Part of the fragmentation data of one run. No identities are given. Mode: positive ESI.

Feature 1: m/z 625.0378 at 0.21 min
622.0306 / 999; 623.0335 / 183; 540.0072 / 112; 477.9908 / 43; 558.0178 / 41; 393.9720 / 25; 475.9949 / 22; 455.9885 / 19; 415.9738 / 17; 413.9770 / 15; 541.0098 / 14; 331.9552 / 11

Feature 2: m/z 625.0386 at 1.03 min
622.0298 / 999; 623.0326 / 185; 540.0068 / 103; 477.9896 / 42; 558.0184 / 39; 475.9952 / 25; 393.9715 / 21; 455.9886 / 20; 413.9777 / 14; 541.0114 / 14; 415.9726 / 13; 331.9529 / 13

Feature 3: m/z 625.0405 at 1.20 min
622.0301 / 999; 623.0328 / 181; 540.0072 / 102; 477.9908 / 42; 558.0173 / 38; 475.9958 / 25; 393.9716 / 24; 455.9888 / 20; 413.9777 / 16; 541.0082 / 14; 415.9714 / 14; 331.9543 / 12

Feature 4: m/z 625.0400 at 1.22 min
622.0304 / 999; 623.0333 / 179; 540.0073 / 108; 477.9902 / 42; 558.0167 / 38; 475.9939 / 25; 393.9721 / 21; 455.9883 / 19; 413.9788 / 14; 541.0093 / 14; 415.9724 / 13; 331.9548 / 10

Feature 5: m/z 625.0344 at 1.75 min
622.0298 / 999; 623.0323 / 178; 540.0069 / 107; 477.9903 / 41; 558.0176 / 36; 475.9953 / 25; 393.9700 / 20; 455.9875 / 18; 541.0079 / 16; 413.9775 / 15; 415.9722 / 13; 331.9543 / 12

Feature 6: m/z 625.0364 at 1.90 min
622.0300 / 999; 623.0323 / 181; 540.0070 / 118; 477.9894 / 39; 558.0182 / 36; 475.9946 / 28; 393.9716 / 21; 455.9878 / 19; 415.9731 / 16; 413.9783 / 16; 541.0113 / 15

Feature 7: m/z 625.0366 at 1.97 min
622.0304 / 999; 623.0334 / 179; 540.0070 / 117; 477.9901 / 47; 558.0170 / 42; 475.9944 / 30; 455.9886 / 25; 393.9717 / 25; 413.9774 / 18; 415.9728 / 17; 331.9536 / 15; 541.0101 / 15

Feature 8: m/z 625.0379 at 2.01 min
622.0298 / 999; 623.0330 / 179; 540.0068 / 112; 558.0181 / 42; 477.9898 / 41; 475.9957 / 24; 393.9713 / 23; 455.9893 / 18; 413.9771 / 17; 415.9733 / 16; 541.0103 / 14; 331.9546 / 12

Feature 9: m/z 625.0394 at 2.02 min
622.0299 / 999; 623.0328 / 187; 540.0072 / 112; 477.9895 / 45; 558.0168 / 40; 475.9947 / 24; 393.9709 / 21; 455.9877 / 20; 413.9777 / 16; 415.9728 / 15; 541.0081 / 14; 331.9546 / 10

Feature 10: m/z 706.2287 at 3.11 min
129.1024 / 999; 86.0978 / 177; 569.2571 / 161; 84.0825 / 147; 644.0097 / 141; 244.1314 / 137; 240.1341 / 127; 120.0830 / 103; 207.1095 / 98; 104.0543 / 96; 213.0879 / 96; 130.1059 / 95; 592.3139 / 84; 327.1990 / 83; 102.0572 / 82; 226.1182 / 79; 231.1021 / 75; 70.0670 / 73; 344.1262 / 72; 368.1940 / 71; 258.1098 / 70; 318.1132 / 67; 626.3397 / 67; 185.1313 / 62; 645.0104 / 60; 106.0508 / 59; 258.1459 / 59; 230.1135 / 57

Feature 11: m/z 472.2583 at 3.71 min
472.2560 / 999; 469.2497 / 148; 469.7553 / 100; 166.0893 / 64; 470.2502 / 54

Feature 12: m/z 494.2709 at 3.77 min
494.2706 / 999; 491.2631 / 100; 491.7675 / 85; 133.0850 / 70; 89.0598 / 52; 177.1111 / 47; 492.2618 / 32; 144.0776 / 32

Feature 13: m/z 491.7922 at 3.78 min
133.0883 / 999; 89.0605 / 751; 177.1135 / 685; 144.0756 / 644; 155.0934 / 527

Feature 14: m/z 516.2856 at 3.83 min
516.2821 / 999; 513.2802 / 122; 89.0603 / 82; 513.7779 / 69; 177.1106 / 57; 133.0887 / 56; 144.0795 / 54; 188.1069 / 50

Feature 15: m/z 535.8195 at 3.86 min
133.0848 / 999; 177.1116 / 679; 144.0779 / 456; 89.0597 / 323; 166.0922 / 248

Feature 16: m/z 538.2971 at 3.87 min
538.2977 / 999; 133.0860 / 76; 89.0616 / 73; 221.1406 / 62; 144.0800 / 59; 536.2968 / 59; 177.1150 / 55; 535.7985 / 38

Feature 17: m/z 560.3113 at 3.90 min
560.3101 / 999; 557.2996 / 101; 133.0851 / 57; 144.0777 / 46; 177.1144 / 43; 557.8064 / 42; 166.0894 / 30; 558.2955 / 30; 221.1391 / 23

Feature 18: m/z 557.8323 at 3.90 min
133.0865 / 999; 166.0918 / 638; 144.0783 / 493; 89.0620 / 427; 177.1129 / 418; 124.0810 / 379; 102.0682 / 357

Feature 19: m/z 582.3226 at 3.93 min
582.3231 / 999; 579.3140 / 54; 133.0874 / 45; 558.0184 / 28; 144.0773 / 24; 177.1124 / 24; 579.8123 / 18; 166.0915 / 15; 89.0631 / 15

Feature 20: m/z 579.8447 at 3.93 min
133.0858 / 999; 144.0751 / 410; 89.0612 / 362; 177.1112 / 356; 166.0916 / 233; 210.1179 / 162

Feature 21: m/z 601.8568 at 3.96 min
133.0869 / 999; 177.1139 / 958; 144.0786 / 791; 188.1030 / 465; 166.0925 / 389; 89.0614 / 290; 479.2432 / 290; 90.0645 / 235; 221.1389 / 235

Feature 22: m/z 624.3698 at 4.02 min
622.0302 / 999; 540.0071 / 110; 477.9900 / 39; 558.0184 / 39; 475.9955 / 23; 393.9710 / 22; 455.9885 / 19; 413.9774 / 16; 415.9738 / 14; 541.0109 / 13; 331.9550 / 11

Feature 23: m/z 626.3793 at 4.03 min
623.0331 / 999; 624.0351 / 242; 541.0086 / 105; 622.0317 / 39; 559.0201 / 38; 478.9943 / 35; 542.0106 / 32; 540.0082 / 26; 477.9926 / 26; 456.9897 / 22; 394.9751 / 21; 476.9975 / 21; 133.0862 / 21; 413.9785 / 17; 393.9750 / 16; 89.0601 / 16; 415.9736 / 15; 416.9732 / 13; 475.9938 / 13; 289.9442 / 12; 455.9876 / 12; 331.9533 / 11; 291.9369 / 11; 458.9880 / 10

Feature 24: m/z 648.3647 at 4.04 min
648.3646 / 999; 133.0851 / 147; 144.0781 / 83; 645.8514 / 73; 177.1143 / 65; 89.0602 / 41; 134.0873 / 37

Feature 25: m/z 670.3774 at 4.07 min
670.3763 / 999; 177.1123 / 95; 133.0859 / 84; 89.0618 / 81; 622.0349 / 73; 166.0894 / 66; 667.8648 / 48; 667.3809 / 47; 221.1425 / 44

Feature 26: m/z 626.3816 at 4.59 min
623.0329 / 999; 624.0345 / 267; 541.0115 / 101; 133.0859 / 52; 622.0286 / 39; 177.1135 / 38; 542.0138 / 35; 478.9960 / 34; 540.0063 / 32; 89.0612 / 28; 559.0191 / 25; 124.0810 / 21; 476.9986 / 21; 477.9925 / 19; 146.0963 / 19; 394.9730 / 18; 456.9855 / 17; 475.9955 / 17; 102.0678 / 16; 414.9775 / 16; 415.9740 / 15; 351.9614 / 13; 144.0761 / 13; 413.9735 / 11; 331.9571 / 11; 455.9878 / 11; 332.9538 / 10; 416.9718 / 10

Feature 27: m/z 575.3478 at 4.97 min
133.0861 / 999; 89.0600 / 759; 124.0813 / 592; 177.1129 / 504; 102.0689 / 484; 80.0557 / 246; 146.0943 / 229; 58.0442 / 185; 144.0779 / 168; 166.0912 / 168; 73.0300 / 162; 87.0460 / 160; 188.1051 / 151; 221.1386 / 148; 175.0926 / 104; 138.0320 / 102; 196.0849 / 94; 155.0997 / 92; 240.1098 / 86; 207.0532 / 83; 569.3169 / 83; 137.0656 / 78; 182.0595 / 77; 134.0871 / 76; 168.1095 / 73; 525.2787 / 69; 393.2021 / 69; 131.0654 / 68

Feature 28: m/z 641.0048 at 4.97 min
133.0860 / 999; 89.0607 / 719; 177.1125 / 695; 124.0810 / 501; 102.0681 / 436; 146.0939 / 336; 144.0755 / 282; 80.0551 / 218; 166.0912 / 186; 87.0457 / 169; 168.1084 / 169; 73.0301 / 165; 602.0228 / 164; 155.0983 / 163; 188.1048 / 158; 221.1364 / 135; 111.0724 / 115; 58.0443 / 84; 117.0939 / 75; 174.0744 / 67; 175.0905 / 60; 393.2057 / 59; 349.1888 / 57; 190.1237 / 56; 254.1455 / 56; 614.3478 / 55; 134.0903 / 52; 277.0993 / 52

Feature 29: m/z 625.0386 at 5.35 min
622.0305 / 999; 623.0338 / 183; 540.0073 / 111; 558.0176 / 40; 477.9898 / 38; 475.9950 / 25; 393.9706 / 21; 455.9889 / 20; 541.0107 / 15; 413.9775 / 15; 415.9714 / 14; 331.9539 / 13

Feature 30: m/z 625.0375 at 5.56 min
622.0300 / 999; 623.0331 / 178; 540.0069 / 104; 477.9902 / 39; 558.0171 / 38; 393.9722 / 22; 475.9939 / 22; 455.9883 / 18; 541.0091 / 15; 415.9720 / 14; 413.9788 / 14

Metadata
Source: Homo sapiens
Acquired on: impact
Material: intestinal biopsy
Clinical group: inflammatory bowel disease
